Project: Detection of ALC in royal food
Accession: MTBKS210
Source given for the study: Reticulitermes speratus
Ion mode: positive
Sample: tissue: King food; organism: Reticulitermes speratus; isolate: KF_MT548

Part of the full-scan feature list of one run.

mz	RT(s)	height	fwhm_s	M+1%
239.128	24	1.1e5	34	-
742.195	24	1.1e5	15	-
118.979	26	4.2e7	10	-
132.959	26	2.9e7	7	-
151.005	26	1.7e7	20	-
193.016	26	1.5e7	25	-
136.990	26	6.8e6	14	-
183.081	26	3.7e6	24	-
166.985	26	3.4e6	8	-
120.980	26	7.7e5	8	-
149.011	26	6.1e5	22	-
188.985	26	1.5e5	20	-
156.953	26	1.4e5	15	-
152.969	26	1.3e5	12	-
190.964	26	1.3e5	34	-
118.964	27	2.0e5	25	-
225.149	27	1.3e5	34	-
211.133	27	1.2e5	17	-
230.935	27	1.2e5	14	-
459.290	27	1.2e5	8	-
132.900	27	1.1e5	12	-
175.112	27	1.1e5	20	-
145.017	29	7.0e5	14	-
371.089	29	3.8e5	24	-
423.276	29	1.4e5	15	-
195.102	29	1.4e5	12	-
209.190	29	1.2e5	31	-
141.091	31	5.8e5	25	-
164.981	31	4.6e5	7	-
201.007	31	1.6e5	20	-
151.002	31	1.3e5	29	-
241.092	31	9.6e4	12	-
118.979	33	3.3e7	24	-
237.079	33	1.2e7	20	-
136.990	33	6.3e6	14	-
322.952	33	3.9e5	36	-
122.975	33	2.8e5	22	-
207.032	33	1.9e5	31	-
247.063	33	1.4e5	17	-
259.063	33	1.2e5	14	-
117.103	33	1.1e5	12	-
134.963	33	1.0e5	25	-
126.982	33	9.8e4	22	-
161.060	33	8.7e4	10	-
294.920	34	1.7e5	27	-
210.055	34	1.3e5	29	-
146.995	36	1.4e5	17	-
150.006	36	1.3e5	19	-
179.064	38	1.3e5	12	-
477.223	38	9.9e4	12	-
150.019	39	1.4e5	27	-
213.160	39	1.1e5	25	-
494.302	39	1.1e5	31	-
145.017	41	7.9e5	10	-
118.966	41	9.4e4	15	-
194.996	43	1.1e5	27	-
121.086	43	1.1e5	17	-
136.120	43	1.1e5	27	-
251.058	43	1.0e5	17	-
356.071	46	2.1e5	14	-
122.975	46	2.1e5	8	-
164.904	46	1.5e5	15	-
178.047	46	1.2e5	14	-
154.037	46	1.0e5	15	-
200.064	46	9.6e4	7	-
173.029	48	9.0e6	42	-
141.091	48	5.2e5	15	-
472.789	48	1.4e5	12	-
164.990	48	1.3e5	15	-
263.034	48	9.5e4	10	-
220.051	48	9.3e4	19	-
185.190	48	8.7e4	14	-
145.017	50	7.7e5	8	-
292.960	50	1.3e5	32	-
124.121	50	9.4e4	15	-
406.125	51	1.0e5	25	-
